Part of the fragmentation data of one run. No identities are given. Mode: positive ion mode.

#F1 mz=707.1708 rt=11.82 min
129.0980 = 7 | 164.0984 = 6 | 184.0733 = 5 | 185.1425 = 6 | 225.0408 = 9 | 226.0462 = 5 | 229.0203 = 7 | 239.2372 = 6 | 268.9970 = 8 | 281.0481 = 6 | 297.0826 = 7 | 299.0635 = 5 | 300.0667 = 6 | 301.0537 = 5 | 328.2302 = 6 | 356.0732 = 9 | 357.0618 = 6 | 359.0288 = 4 | 372.0984 = 13 | 374.0971 = 11 | 428.2277 = 5 | 431.0856 = 12 | 447.1130 = 7 | 474.3788 = 6 | 556.3438 = 7 | 577.3484 = 5 | 692.5757 = 5 | 696.3203 = 6 | 703.4156 = 5 | 703.5005 = 6 | 704.3891 = 6 | 704.4870 = 11 | 704.5859 = 11 | 705.4582 = 10 | 705.5316 = 8 | 707.1673 = 100

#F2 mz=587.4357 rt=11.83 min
111.0425 = 37 | 121.0627 = 46 | 139.0724 = 32 | 147.0452 = 42 | 151.0373 = 31 | 167.0706 = 47 | 175.0365 = 34 | 177.0877 = 100 | 186.0851 = 43 | 193.0478 = 64 | 193.1198 = 39 | 194.0491 = 36 | 199.0914 = 57 | 207.0617 = 32 | 211.0621 = 42 | 213.0767 = 99 | 214.0791 = 36 | 215.0912 = 54 | 229.0667 = 48 | 249.1898 = 31 | 253.0715 = 30 | 309.1314 = 67 | 337.2343 = 66 | 361.2350 = 52 | 383.2052 = 54 | 399.2740 = 63 | 419.2469 = 34 | 439.2721 = 45 | 441.3181 = 62 | 455.3345 = 47 | 463.3100 = 74 | 479.2641 = 46 | 531.3661 = 35 | 584.4886 = 71 | 585.4128 = 51 | 585.4966 = 55

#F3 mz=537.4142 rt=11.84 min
150.0147 = 5 | 151.1447 = 5 | 153.1292 = 8 | 163.1189 = 4 | 208.1320 = 5 | 218.1929 = 6 | 227.1251 = 6 | 255.1561 = 12 | 256.1679 = 5 | 262.2505 = 4 | 264.2629 = 6 | 271.1560 = 14 | 271.2313 = 5 | 351.2160 = 4 | 353.2643 = 4 | 397.2904 = 20 | 398.2862 = 6 | 441.3199 = 7 | 499.2826 = 5 | 522.4538 = 6 | 523.4258 = 5 | 534.4247 = 6 | 534.5122 = 5 | 535.2733 = 9 | 535.4368 = 9 | 537.4127 = 100

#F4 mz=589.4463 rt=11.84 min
123.0806 = 1 | 127.0345 = 1 | 139.0755 = 1 | 149.0596 = 3 | 156.0753 = 3 | 167.0700 = 3 | 177.0877 = 3 | 186.0871 = 2 | 193.0509 = 2 | 194.1227 = 1 | 195.0643 = 4 | 199.0927 = 1 | 211.0560 = 2 | 213.0748 = 11 | 215.0886 = 2 | 269.1345 = 2 | 287.1478 = 3 | 294.1335 = 1 | 307.1171 = 2 | 317.2156 = 2 | 337.1621 = 1 | 367.1385 = 2 | 399.2752 = 5 | 400.2741 = 2 | 421.2572 = 3 | 455.3418 = 2 | 463.3015 = 2 | 477.3164 = 1 | 479.2608 = 6 | 481.2795 = 3 | 503.2445 = 3 | 503.3334 = 1 | 511.4009 = 1 | 533.3812 = 4 | 587.4271 = 5 | 589.4441 = 100

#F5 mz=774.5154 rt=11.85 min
157.1001 = 4 | 216.1056 = 3 | 231.1056 = 4 | 249.1094 = 10 | 260.1631 = 4 | 270.1449 = 3 | 277.1056 = 10 | 288.1584 = 4 | 295.1173 = 21 | 296.1158 = 4 | 306.1727 = 7 | 310.1527 = 3 | 317.1564 = 4 | 332.1473 = 3 | 334.1648 = 23 | 335.1709 = 6 | 351.1772 = 5 | 355.1350 = 3 | 374.1584 = 3 | 375.1623 = 4 | 412.2331 = 4 | 482.3162 = 3 | 490.2376 = 4 | 519.2938 = 4 | 602.3635 = 11 | 636.4850 = 4 | 658.4258 = 5 | 662.3797 = 7 | 663.3926 = 4 | 712.4766 = 7 | 713.4834 = 5 | 714.4875 = 12 | 715.4939 = 7 | 717.4576 = 4 | 772.4996 = 30 | 774.5129 = 100

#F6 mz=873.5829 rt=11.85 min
162.1070 = 7 | 217.1014 = 12 | 263.2336 = 7 | 303.1729 = 8 | 304.1582 = 10 | 332.1421 = 5 | 332.1750 = 6 | 359.1134 = 5 | 377.1162 = 6 | 406.2339 = 7 | 407.7869 = 7 | 423.2471 = 8 | 435.2360 = 5 | 451.2164 = 6 | 452.1894 = 5 | 455.2182 = 9 | 457.3124 = 7 | 507.2976 = 8 | 517.2419 = 5 | 520.2321 = 5 | 535.2545 = 7 | 562.3030 = 7 | 606.3588 = 6 | 619.4416 = 10 | 658.4728 = 6 | 701.4376 = 6 | 761.4358 = 7 | 813.5526 = 28 | 814.5558 = 11 | 816.5060 = 5 | 816.5654 = 8 | 854.5748 = 5 | 870.6314 = 12 | 871.4526 = 5 | 872.0204 = 5 | 873.5765 = 100

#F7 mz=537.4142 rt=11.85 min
121.0659 = 3 | 133.0851 = 3 | 210.8265 = 5 | 255.1578 = 9 | 256.1591 = 5 | 269.2268 = 3 | 271.1543 = 6 | 291.2021 = 6 | 353.2841 = 5 | 397.2899 = 15 | 418.3690 = 5 | 441.2975 = 8 | 479.4110 = 5 | 490.1599 = 3 | 517.4993 = 5 | 519.4910 = 4 | 523.4247 = 3 | 534.3807 = 3 | 535.2709 = 16 | 535.3780 = 5 | 535.4355 = 3 | 535.5311 = 5 | 537.4110 = 100

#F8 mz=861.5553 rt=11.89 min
149.0592 = 13 | 163.1111 = 25 | 219.1733 = 18 | 267.1222 = 9 | 314.1764 = 7 | 323.1853 = 8 | 360.1806 = 10 | 415.1750 = 93 | 416.1800 = 24 | 417.1771 = 8 | 471.2375 = 87 | 472.2414 = 28 | 527.3000 = 100 | 528.3044 = 40 | 529.3041 = 12 | 563.2274 = 14 | 564.2341 = 7 | 581.2389 = 8 | 583.3608 = 7 | 619.2873 = 14 | 620.2935 = 8 | 637.2990 = 31 | 638.3031 = 14 | 675.3528 = 23 | 676.3588 = 8 | 693.3638 = 60 | 694.3662 = 26 | 695.3658 = 7 | 731.4146 = 26 | 732.4202 = 13 | 749.4268 = 63 | 750.4302 = 25 | 800.5269 = 10 | 858.5366 = 9 | 859.5350 = 10 | 861.5527 = 32

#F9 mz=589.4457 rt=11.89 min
127.0349 = 3 | 133.0989 = 2 | 137.0598 = 2 | 147.0480 = 1 | 149.0598 = 2 | 156.0794 = 3 | 167.0695 = 3 | 176.1563 = 1 | 177.0840 = 2 | 186.0869 = 1 | 191.1774 = 3 | 193.0520 = 3 | 195.0686 = 3 | 199.0964 = 1 | 211.0621 = 4 | 212.0610 = 2 | 213.0761 = 4 | 243.1174 = 1 | 287.1455 = 1 | 361.2349 = 1 | 367.1353 = 2 | 397.2598 = 2 | 399.2766 = 3 | 419.2414 = 2 | 421.2509 = 2 | 463.3026 = 3 | 470.3549 = 1 | 479.2633 = 5 | 503.1965 = 1 | 503.3401 = 2 | 511.3942 = 2 | 531.3688 = 1 | 532.3741 = 1 | 533.3848 = 1 | 587.4261 = 6 | 589.4437 = 100

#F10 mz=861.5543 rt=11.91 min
149.0602 = 11 | 163.1112 = 15 | 205.1212 = 6 | 219.1754 = 11 | 267.1201 = 9 | 309.1325 = 4 | 323.1818 = 5 | 415.1752 = 100 | 416.1787 = 35 | 417.1825 = 7 | 471.2383 = 79 | 472.2401 = 24 | 473.2408 = 4 | 527.2990 = 88 | 528.3033 = 39 | 529.3057 = 7 | 563.2249 = 15 | 564.2286 = 7 | 581.2343 = 6 | 583.3589 = 6 | 619.2891 = 12 | 620.2974 = 7 | 637.3022 = 25 | 638.3032 = 10 | 675.3481 = 17 | 676.3568 = 11 | 693.3625 = 33 | 694.3651 = 20 | 695.3687 = 7 | 731.4111 = 16 | 732.4171 = 12 | 749.4260 = 39 | 750.4277 = 14 | 751.4321 = 8 | 800.5387 = 5 | 861.5554 = 14

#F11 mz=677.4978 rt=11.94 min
87.8719 = 5 | 143.0979 = 5 | 164.1136 = 4 | 191.1410 = 5 | 191.1822 = 4 | 207.0635 = 4 | 208.1334 = 6 | 211.0952 = 4 | 230.1141 = 5 | 231.1173 = 6 | 239.0890 = 4 | 240.0907 = 4 | 250.1396 = 5 | 293.1694 = 10 | 294.1319 = 12 | 294.1621 = 5 | 295.1284 = 9 | 305.1707 = 6 | 306.1281 = 9 | 322.2262 = 4 | 335.2152 = 6 | 362.2174 = 4 | 421.2532 = 4 | 477.3151 = 5 | 503.2437 = 4 | 515.2056 = 4 | 549.2835 = 5 | 593.2677 = 7 | 608.4023 = 4 | 673.5295 = 6 | 673.5802 = 4 | 674.4619 = 38 | 674.6215 = 5 | 675.4666 = 40 | 675.5432 = 9 | 677.4962 = 100

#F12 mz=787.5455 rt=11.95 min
118.1238 = 11 | 122.0968 = 12 | 209.1234 = 6 | 217.1047 = 6 | 243.1033 = 6 | 288.1246 = 6 | 306.1387 = 5 | 311.1054 = 5 | 318.1769 = 6 | 323.1766 = 7 | 325.3970 = 6 | 329.1244 = 7 | 332.2320 = 6 | 339.2348 = 6 | 351.1074 = 8 | 387.2722 = 6 | 389.2699 = 5 | 392.2535 = 6 | 461.2332 = 5 | 462.2098 = 5 | 516.3470 = 6 | 544.8684 = 6 | 593.4367 = 8 | 594.4207 = 5 | 615.3876 = 12 | 616.4163 = 8 | 671.4501 = 8 | 675.4149 = 9 | 705.5446 = 5 | 706.5401 = 9 | 726.4937 = 6 | 727.5208 = 24 | 728.5206 = 8 | 760.5232 = 6 | 785.5969 = 13 | 787.5440 = 100

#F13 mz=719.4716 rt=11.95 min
146.1161 = 5 | 171.1366 = 5 | 185.0369 = 5 | 232.2096 = 5 | 263.1579 = 4 | 335.1125 = 4 | 335.2174 = 5 | 348.1438 = 5 | 359.2132 = 5 | 406.2990 = 4 | 407.1647 = 5 | 477.2057 = 4 | 495.2114 = 6 | 533.2688 = 6 | 548.3340 = 4 | 549.3344 = 4 | 589.3347 = 4 | 607.3433 = 18 | 608.3533 = 15 | 610.3579 = 4 | 671.4945 = 4 | 699.5526 = 4 | 700.4376 = 4 | 715.4339 = 4 | 716.5469 = 11 | 716.9645 = 8 | 717.5324 = 6 | 719.4681 = 100

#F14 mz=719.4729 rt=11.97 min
164.0907 = 5 | 187.1426 = 3 | 212.0846 = 4 | 259.0995 = 4 | 269.1450 = 3 | 352.9945 = 4 | 390.1935 = 5 | 391.2903 = 5 | 463.2872 = 3 | 478.2147 = 3 | 495.2158 = 7 | 533.2693 = 4 | 547.3464 = 5 | 549.3544 = 6 | 550.3392 = 3 | 551.2860 = 3 | 556.5299 = 3 | 558.3872 = 3 | 589.3281 = 5 | 590.3362 = 3 | 607.3468 = 18 | 608.3325 = 5 | 609.3554 = 3 | 611.4672 = 3 | 664.4149 = 3 | 702.4767 = 3 | 715.4423 = 4 | 715.5145 = 5 | 716.4941 = 4 | 716.6557 = 4 | 717.0338 = 7 | 717.4724 = 5 | 717.5511 = 6 | 719.4709 = 100

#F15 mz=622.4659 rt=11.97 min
147.0793 = 5 | 153.1269 = 3 | 161.0562 = 4 | 181.1189 = 5 | 183.1265 = 5 | 191.1782 = 7 | 218.1176 = 3 | 244.1047 = 4 | 289.1139 = 4 | 307.1229 = 7 | 311.2873 = 3 | 335.2253 = 3 | 381.1839 = 4 | 391.2558 = 4 | 414.3596 = 4 | 555.4669 = 5 | 562.4653 = 3 | 605.3782 = 3 | 607.4562 = 5 | 620.4562 = 8 | 620.5015 = 5 | 620.6367 = 5 | 622.4651 = 100

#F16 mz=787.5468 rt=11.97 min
118.1196 = 12 | 122.0949 = 28 | 123.0907 = 6 | 124.0885 = 6 | 193.1314 = 8 | 213.0864 = 7 | 213.7707 = 8 | 217.0949 = 7 | 250.1440 = 11 | 277.1490 = 6 | 287.0914 = 5 | 300.1599 = 5 | 302.1902 = 6 | 311.1134 = 6 | 346.1708 = 13 | 351.1104 = 6 | 351.2180 = 6 | 363.2160 = 8 | 389.2943 = 12 | 395.2619 = 8 | 425.1752 = 5 | 487.3210 = 9 | 497.3289 = 5 | 501.3912 = 8 | 545.3464 = 9 | 547.3459 = 6 | 593.3984 = 7 | 616.4134 = 6 | 675.4262 = 10 | 699.4758 = 6 | 727.5194 = 21 | 728.5245 = 21 | 784.5521 = 13 | 785.5140 = 6 | 785.6202 = 7 | 787.5451 = 100

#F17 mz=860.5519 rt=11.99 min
69.9860 = 6 | 137.8489 = 7 | 214.1549 = 6 | 267.1202 = 6 | 298.1790 = 12 | 303.1197 = 6 | 314.1751 = 14 | 315.1754 = 6 | 322.1458 = 7 | 331.1736 = 7 | 332.1851 = 11 | 360.1812 = 16 | 370.2087 = 8 | 378.1856 = 10 | 379.1961 = 6 | 415.1765 = 14 | 420.1982 = 8 | 471.2371 = 12 | 527.2990 = 21 | 546.4252 = 6 | 563.2279 = 7 | 626.3680 = 7 | 740.4975 = 9 | 749.4266 = 8 | 750.4308 = 10 | 798.4910 = 7 | 799.5327 = 8 | 800.5242 = 14 | 801.5364 = 13 | 803.4907 = 7 | 856.5732 = 8 | 856.6375 = 6 | 857.5757 = 11 | 858.5348 = 20 | 858.6254 = 6 | 860.5479 = 100

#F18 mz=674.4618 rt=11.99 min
95.9994 = 5 | 138.0614 = 8 | 165.0936 = 6 | 194.1251 = 9 | 195.1406 = 5 | 207.0608 = 5 | 207.0912 = 7 | 219.0576 = 7 | 225.1484 = 5 | 237.1085 = 18 | 250.1418 = 28 | 251.0920 = 10 | 251.1453 = 5 | 253.0983 = 6 | 269.1022 = 12 | 270.1074 = 7 | 293.1755 = 17 | 294.1354 = 10 | 322.2087 = 7 | 325.1739 = 13 | 327.1641 = 6 | 332.2059 = 5 | 335.2182 = 12 | 361.2314 = 21 | 421.2589 = 18 | 480.3134 = 6 | 575.4999 = 5 | 611.4770 = 10 | 612.4586 = 6 | 614.4495 = 6 | 641.4750 = 6 | 670.5776 = 5 | 671.4946 = 10 | 672.4932 = 7 | 672.5878 = 6 | 674.4582 = 100

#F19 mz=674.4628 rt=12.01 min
105.0698 = 13 | 151.0712 = 16 | 151.1081 = 8 | 155.0995 = 8 | 179.1026 = 8 | 184.0735 = 9 | 208.1342 = 13 | 224.0992 = 7 | 237.1113 = 22 | 238.1115 = 8 | 250.1442 = 17 | 251.0860 = 7 | 252.0956 = 9 | 253.1079 = 8 | 257.1387 = 7 | 265.1767 = 9 | 293.1812 = 13 | 305.2243 = 7 | 319.2240 = 9 | 321.2188 = 7 | 327.1673 = 12 | 335.2233 = 9 | 376.2254 = 11 | 382.2185 = 11 | 391.2825 = 8 | 393.3430 = 8 | 421.2497 = 11 | 422.2563 = 8 | 457.2912 = 8 | 577.5679 = 8 | 610.4755 = 13 | 611.4691 = 9 | 671.5074 = 19 | 672.4846 = 15 | 672.5248 = 12 | 674.4593 = 100

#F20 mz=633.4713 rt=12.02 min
105.0682 = 5 | 153.0838 = 4 | 155.0648 = 6 | 163.1454 = 7 | 177.1662 = 5 | 209.1983 = 6 | 257.1898 = 6 | 263.1822 = 5 | 301.1799 = 6 | 340.2762 = 7 | 351.3103 = 4 | 356.3244 = 6 | 358.2229 = 4 | 378.2585 = 5 | 408.2062 = 6 | 409.1820 = 6 | 563.2896 = 6 | 613.4761 = 5 | 620.5302 = 4 | 629.4738 = 7 | 630.4979 = 10 | 630.9556 = 6 | 631.4645 = 17 | 633.4691 = 100

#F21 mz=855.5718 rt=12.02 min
197.0846 = 6 | 286.1810 = 7 | 300.1587 = 11 | 314.1773 = 8 | 321.2205 = 6 | 325.1713 = 6 | 332.1894 = 7 | 349.1714 = 9 | 360.1881 = 8 | 369.2114 = 6 | 387.2251 = 11 | 388.2482 = 8 | 397.2182 = 7 | 400.2480 = 6 | 408.2533 = 7 | 415.2224 = 16 | 421.2565 = 13 | 422.2607 = 11 | 433.2288 = 10 | 434.2365 = 9 | 471.2442 = 8 | 477.3282 = 19 | 478.3235 = 7 | 516.3336 = 22 | 570.7864 = 7 | 572.3895 = 16 | 605.3801 = 8 | 691.4274 = 11 | 714.4910 = 8 | 744.4505 = 9 | 792.5880 = 11 | 795.5522 = 11 | 800.5169 = 10 | 852.5770 = 7 | 853.6223 = 11 | 855.5718 = 100

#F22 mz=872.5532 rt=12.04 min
123.0468 = 4 | 235.1587 = 4 | 280.1691 = 5 | 299.1805 = 4 | 308.1613 = 9 | 309.1652 = 4 | 326.1755 = 11 | 337.1227 = 4 | 344.1850 = 16 | 354.1695 = 5 | 372.1821 = 11 | 390.1930 = 24 | 391.1870 = 8 | 406.2424 = 4 | 413.1825 = 4 | 423.2567 = 4 | 507.3146 = 5 | 535.2791 = 5 | 601.3729 = 4 | 605.3958 = 8 | 619.4357 = 4 | 640.3792 = 8 | 679.4540 = 4 | 701.4093 = 5 | 752.5104 = 6 | 753.5231 = 6 | 791.5698 = 7 | 792.5862 = 4 | 793.5858 = 4 | 812.5286 = 15 | 813.5526 = 27 | 814.5605 = 13 | 868.6184 = 5 | 869.4987 = 4 | 870.5810 = 4 | 872.5481 = 100

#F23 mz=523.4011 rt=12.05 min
105.0737 = 11 | 107.0829 = 8 | 109.0978 = 9 | 131.0875 = 12 | 133.0650 = 23 | 135.0795 = 10 | 147.1142 = 6 | 151.0760 = 20 | 161.0593 = 50 | 161.1312 = 6 | 167.0774 = 8 | 179.0695 = 34 | 189.0561 = 10 | 190.0605 = 14 | 197.0805 = 10 | 207.0658 = 21 | 208.0701 = 8 | 224.1497 = 6 | 225.0756 = 100 | 226.0812 = 23 | 253.1867 = 6 | 281.1385 = 17 | 282.1480 = 10 | 289.1764 = 9 | 299.1481 = 31 | 393.2877 = 6 | 409.2545 = 8 | 410.3858 = 7 | 411.2766 = 16 | 412.2862 = 12 | 422.3286 = 6 | 462.3694 = 12 | 489.4573 = 7 | 506.4563 = 7 | 521.3796 = 30 | 521.4946 = 13

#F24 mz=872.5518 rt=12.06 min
133.0645 = 3 | 280.1722 = 5 | 299.1669 = 3 | 308.1650 = 5 | 318.1752 = 3 | 326.1742 = 4 | 327.1756 = 4 | 328.1951 = 6 | 344.1829 = 14 | 345.1883 = 5 | 354.1676 = 7 | 355.1675 = 3 | 367.1918 = 3 | 372.1805 = 9 | 373.1797 = 3 | 390.1902 = 13 | 391.1984 = 5 | 428.2478 = 3 | 464.2566 = 3 | 551.2645 = 3 | 580.4152 = 3 | 640.3954 = 3 | 700.4018 = 4 | 701.4290 = 5 | 752.5082 = 7 | 753.5226 = 5 | 760.4319 = 3 | 791.5782 = 3 | 812.5244 = 14 | 813.5425 = 13 | 814.5358 = 6 | 855.5300 = 3 | 869.5889 = 3 | 869.6735 = 4 | 870.5923 = 3 | 872.5478 = 100

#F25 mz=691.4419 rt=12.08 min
151.0763 = 4 | 161.0948 = 4 | 187.0758 = 5 | 189.0915 = 9 | 205.0861 = 26 | 206.0895 = 5 | 216.1392 = 4 | 223.0963 = 7 | 233.0810 = 38 | 234.0831 = 5 | 244.1337 = 5 | 251.0928 = 71 | 252.0959 = 10 | 253.0999 = 3 | 262.1438 = 6 | 269.1023 = 10 | 290.1389 = 5 | 308.1494 = 3 | 319.1885 = 3 | 325.1634 = 4 | 404.2065 = 5 | 407.1651 = 5 | 516.3301 = 11 | 517.3323 = 5 | 519.2919 = 10 | 520.3174 = 4 | 576.3489 = 6 | 577.3580 = 3 | 628.4548 = 11 | 629.4562 = 12 | 631.4134 = 11 | 632.4323 = 7 | 687.4529 = 4 | 688.4764 = 58 | 689.4800 = 36 | 691.4407 = 100

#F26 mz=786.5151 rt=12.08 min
222.1514 = 3 | 254.1573 = 4 | 272.1664 = 9 | 273.1543 = 3 | 282.1480 = 5 | 284.1634 = 5 | 300.1588 = 11 | 301.1575 = 3 | 305.1488 = 3 | 311.1087 = 3 | 318.1702 = 10 | 323.1537 = 4 | 328.1575 = 5 | 344.1797 = 4 | 346.1650 = 23 | 347.1649 = 5 | 351.1015 = 3 | 362.1950 = 3 | 364.1755 = 7 | 391.2142 = 3 | 420.2476 = 3 | 531.2881 = 6 | 593.4095 = 4 | 614.3588 = 5 | 615.3842 = 4 | 666.4733 = 8 | 667.4659 = 4 | 674.3924 = 3 | 705.5361 = 7 | 707.5490 = 3 | 726.4924 = 19 | 727.5139 = 18 | 750.5936 = 3 | 783.5436 = 3 | 784.5207 = 4 | 786.5102 = 100

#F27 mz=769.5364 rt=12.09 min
145.1082 = 8 | 173.0946 = 11 | 186.1099 = 9 | 288.1544 = 10 | 295.1157 = 17 | 297.1911 = 8 | 305.1556 = 9 | 306.1540 = 8 | 315.2036 = 8 | 317.2198 = 17 | 318.2346 = 9 | 332.1469 = 11 | 333.1632 = 8 | 334.1617 = 15 | 344.1900 = 13 | 408.2372 = 9 | 421.2575 = 31 | 422.2654 = 8 | 430.3027 = 16 | 477.3138 = 20 | 533.2505 = 8 | 597.3936 = 9 | 600.3493 = 9 | 602.3765 = 8 | 605.3993 = 14 | 606.3997 = 12 | 652.4730 = 8 | 660.3871 = 11 | 705.5338 = 8 | 706.5580 = 15 | 707.5562 = 8 | 714.4826 = 8 | 766.5195 = 15 | 767.4767 = 12 | 767.5099 = 16 | 769.5341 = 100

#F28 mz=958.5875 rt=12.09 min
144.8759 = 6 | 199.1420 = 8 | 219.0605 = 6 | 278.1964 = 7 | 325.1916 = 9 | 332.2384 = 6 | 352.1912 = 11 | 370.2025 = 7 | 375.1894 = 5 | 380.1840 = 7 | 398.1976 = 19 | 416.2023 = 20 | 417.2095 = 10 | 434.2157 = 15 | 473.2824 = 6 | 477.2504 = 6 | 593.3370 = 7 | 606.3978 = 6 | 705.4572 = 7 | 718.5077 = 7 | 779.5267 = 7 | 782.4690 = 6 | 817.5756 = 7 | 818.5891 = 6 | 838.5391 = 11 | 843.5182 = 6 | 878.6234 = 8 | 895.5865 = 9 | 898.5607 = 18 | 899.5911 = 10 | 900.5969 = 9 | 943.5937 = 11 | 954.6381 = 9 | 955.6149 = 14 | 956.6560 = 12 | 958.5857 = 100

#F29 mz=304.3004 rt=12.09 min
212.2366 = 8 | 304.3008 = 100

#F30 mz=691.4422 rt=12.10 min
159.0804 = 4 | 182.0778 = 4 | 187.0742 = 5 | 189.0906 = 3 | 205.0843 = 21 | 208.1037 = 3 | 215.0690 = 4 | 216.1009 = 6 | 223.0949 = 7 | 233.0805 = 21 | 244.1315 = 3 | 251.0922 = 42 | 252.0938 = 11 | 262.1417 = 4 | 269.1028 = 6 | 270.1047 = 3 | 308.1487 = 10 | 344.1791 = 4 | 403.1992 = 3 | 459.2719 = 3 | 516.3304 = 8 | 517.3303 = 5 | 519.2926 = 6 | 520.2991 = 4 | 571.3919 = 4 | 573.4015 = 4 | 576.3553 = 6 | 577.3508 = 6 | 628.4492 = 14 | 629.4558 = 7 | 631.4152 = 8 | 632.4366 = 5 | 633.4495 = 3 | 688.4747 = 84 | 689.4811 = 58 | 691.4380 = 100

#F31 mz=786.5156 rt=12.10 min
254.1523 = 5 | 255.1569 = 2 | 272.1648 = 4 | 273.1508 = 4 | 282.1471 = 5 | 300.1590 = 10 | 302.1697 = 2 | 305.1489 = 2 | 318.1704 = 6 | 319.1766 = 2 | 323.1611 = 2 | 328.1539 = 7 | 346.1644 = 21 | 347.1670 = 4 | 348.1722 = 2 | 364.1774 = 6 | 420.2392 = 2 | 430.2906 = 2 | 497.3351 = 3 | 531.2971 = 3 | 554.3455 = 4 | 555.3458 = 2 | 593.4131 = 3 | 594.4133 = 2 | 614.3664 = 3 | 615.3666 = 4 | 616.3700 = 2 | 666.4645 = 6 | 667.4751 = 2 | 674.3858 = 3 | 705.5393 = 3 | 706.5397 = 2 | 726.4912 = 14 | 727.5070 = 8 | 728.5077 = 4 | 786.5117 = 100

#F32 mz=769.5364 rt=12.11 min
184.0698 = 6 | 268.1375 = 6 | 270.1523 = 7 | 278.1454 = 6 | 288.1691 = 5 | 298.1407 = 6 | 304.1494 = 6 | 305.1579 = 5 | 317.2184 = 12 | 332.1457 = 10 | 334.1738 = 6 | 335.2176 = 5 | 345.2148 = 6 | 352.1726 = 10 | 389.2111 = 6 | 415.2259 = 6 | 421.2547 = 24 | 424.2610 = 6 | 430.2888 = 9 | 431.2905 = 6 | 477.3159 = 21 | 486.3546 = 17 | 537.3647 = 6 | 593.3896 = 6 | 600.3417 = 6 | 605.4019 = 9 | 606.4027 = 6 | 657.3975 = 5 | 706.5441 = 7 | 709.5067 = 7 | 710.5215 = 7 | 712.4758 = 10 | 714.4825 = 6 | 766.6531 = 6 | 767.5073 = 6 | 769.5323 = 100

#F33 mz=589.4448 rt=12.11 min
149.1279 = 5 | 165.0934 = 4 | 191.1724 = 5 | 207.0697 = 6 | 211.1479 = 4 | 217.1907 = 6 | 223.1014 = 7 | 227.0773 = 4 | 235.0918 = 6 | 235.2093 = 5 | 249.1461 = 4 | 281.0613 = 5 | 281.2462 = 6 | 284.1581 = 8 | 304.3088 = 4 | 305.1544 = 4 | 312.2621 = 7 | 325.1674 = 4 | 344.2259 = 4 | 361.2346 = 9 | 362.2386 = 5 | 387.1393 = 6 | 398.6699 = 6 | 406.1720 = 4 | 470.3486 = 5 | 479.2589 = 7 | 479.2954 = 8 | 538.2641 = 7 | 572.4386 = 5 | 586.4370 = 5 | 586.5607 = 5 | 587.4234 = 21 | 589.4446 = 100

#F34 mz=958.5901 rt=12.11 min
131.0692 = 10 | 174.1323 = 8 | 226.0803 = 10 | 328.1655 = 8 | 331.2024 = 9 | 334.1764 = 16 | 335.1666 = 12 | 343.1879 = 8 | 352.1902 = 14 | 353.2002 = 8 | 358.1764 = 8 | 375.2577 = 9 | 376.1802 = 10 | 380.1889 = 9 | 398.1935 = 17 | 411.2242 = 8 | 416.2072 = 14 | 417.2071 = 8 | 435.2210 = 8 | 458.2560 = 9 | 476.2302 = 11 | 491.2688 = 10 | 509.2988 = 9 | 533.3194 = 13 | 566.2576 = 11 | 705.4699 = 9 | 787.4261 = 9 | 839.5662 = 10 | 898.5761 = 14 | 899.5831 = 19 | 900.6011 = 17 | 901.6492 = 8 | 944.5908 = 9 | 954.6284 = 11 | 955.6375 = 12 | 958.5846 = 100

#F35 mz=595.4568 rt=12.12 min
56.9776 = 4 | 157.0997 = 4 | 161.0689 = 4 | 163.0428 = 4 | 163.1131 = 5 | 175.1494 = 5 | 190.1229 = 5 | 191.1804 = 8 | 192.0551 = 5 | 207.0632 = 9 | 218.1171 = 5 | 220.1000 = 10 | 225.0777 = 10 | 236.1258 = 5 | 237.1340 = 8 | 262.1077 = 6 | 264.1222 = 23 | 265.1305 = 4 | 280.1190 = 6 | 282.1326 = 10 | 289.2489 = 5 | 310.3041 = 4 | 313.1948 = 9 | 336.1803 = 8 | 337.1901 = 6 | 338.1951 = 13 | 363.2276 = 4 | 394.2455 = 5 | 411.2756 = 5 | 448.3021 = 5 | 450.3165 = 7 | 488.3064 = 7 | 523.4080 = 5 | 593.4177 = 8 | 593.4884 = 5 | 595.4524 = 100

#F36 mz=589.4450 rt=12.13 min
119.0834 = 5 | 123.1160 = 7 | 136.0822 = 6 | 144.0751 = 6 | 153.0898 = 6 | 175.1521 = 5 | 177.1646 = 6 | 191.1763 = 4 | 208.0679 = 4 | 209.1436 = 6 | 236.2151 = 6 | 249.1488 = 4 | 254.2351 = 6 | 280.1936 = 6 | 317.2138 = 8 | 323.3018 = 5 | 334.3120 = 4 | 361.2311 = 13 | 362.2265 = 4 | 406.1787 = 4 | 414.3043 = 6 | 477.2582 = 7 | 530.2860 = 6 | 573.4667 = 8 | 586.4286 = 8 | 587.4243 = 23 | 589.4399 = 100

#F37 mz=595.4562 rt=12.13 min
125.0960 = 5 | 179.1917 = 4 | 190.1281 = 4 | 191.1063 = 5 | 191.1782 = 7 | 192.1365 = 7 | 202.0913 = 4 | 216.1077 = 6 | 218.1256 = 5 | 236.1219 = 11 | 243.0806 = 4 | 262.1047 = 12 | 264.1243 = 12 | 265.1240 = 5 | 280.1133 = 5 | 281.1348 = 4 | 282.1345 = 12 | 291.2328 = 5 | 299.1468 = 5 | 313.1987 = 12 | 337.1866 = 5 | 338.1982 = 19 | 339.1940 = 5 | 376.1726 = 6 | 411.2763 = 9 | 448.3053 = 5 | 450.3201 = 6 | 480.2521 = 4 | 488.2944 = 6 | 575.4833 = 5 | 578.4540 = 4 | 592.4581 = 6 | 593.4037 = 5 | 593.4128 = 6 | 593.4666 = 5 | 595.4543 = 100

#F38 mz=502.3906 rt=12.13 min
109.0878 = 7 | 229.1980 = 9 | 231.0859 = 5 | 260.1276 = 59 | 261.1288 = 17 | 278.1407 = 20 | 290.2140 = 5 | 372.2532 = 19 | 373.2608 = 11 | 390.2636 = 19 | 391.2698 = 18 | 392.2794 = 5 | 465.3567 = 6 | 499.3588 = 6 | 500.4150 = 6 | 502.3875 = 100

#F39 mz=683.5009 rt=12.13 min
108.0802 = 10 | 135.1188 = 14 | 177.0946 = 11 | 217.1211 = 10 | 233.0857 = 10 | 244.1337 = 16 | 262.1509 = 18 | 264.2671 = 17 | 265.1061 = 9 | 280.1495 = 14 | 282.2771 = 14 | 290.1404 = 11 | 306.1363 = 14 | 308.1495 = 23 | 335.2173 = 26 | 411.2788 = 11 | 418.1240 = 13 | 446.3442 = 10 | 494.3466 = 17 | 514.3077 = 26 | 515.3116 = 10 | 516.3204 = 19 | 519.3627 = 75 | 520.3655 = 14 | 521.3686 = 12 | 573.3916 = 10 | 574.3364 = 15 | 576.3491 = 11 | 626.4348 = 16 | 627.4348 = 11 | 628.4552 = 29 | 642.3832 = 10 | 666.6339 = 13 | 681.4705 = 13 | 681.5087 = 12 | 683.4946 = 100

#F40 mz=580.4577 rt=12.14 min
107.0460 = 14 | 135.0425 = 10 | 150.0905 = 21 | 161.0593 = 18 | 163.0729 = 10 | 164.1192 = 12 | 179.0690 = 20 | 190.1212 = 46 | 192.1382 = 18 | 197.0790 = 16 | 207.0658 = 58 | 218.1180 = 29 | 220.0977 = 22 | 225.0755 = 94 | 226.0778 = 10 | 236.1252 = 21 | 262.1093 = 22 | 264.1236 = 100 | 265.1253 = 28 | 280.1182 = 19 | 281.1350 = 31 | 282.1342 = 34 | 283.1364 = 12 | 299.1495 = 14 | 336.1849 = 27 | 337.2041 = 35 | 338.1969 = 48 | 394.2614 = 9 | 411.2734 = 9 | 448.3002 = 12 | 467.3363 = 11 | 523.4034 = 31 | 577.3225 = 14 | 577.4389 = 17 | 578.3231 = 17 | 578.4320 = 10

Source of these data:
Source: Cyanobacteria
Instrument: maXis
Study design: A crude extract library of field-collected marine cyanobacteria from Panama and the Red Sea, profiled by LC-MS/MS for natural product discovery. Each run is a different field collection, with no designed comparison between groups.
Preparation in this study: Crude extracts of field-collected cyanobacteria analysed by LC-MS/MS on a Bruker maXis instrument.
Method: maXis LC-MS/MS
Material: field-collected marine cyanobacteria crude extract
Dataset: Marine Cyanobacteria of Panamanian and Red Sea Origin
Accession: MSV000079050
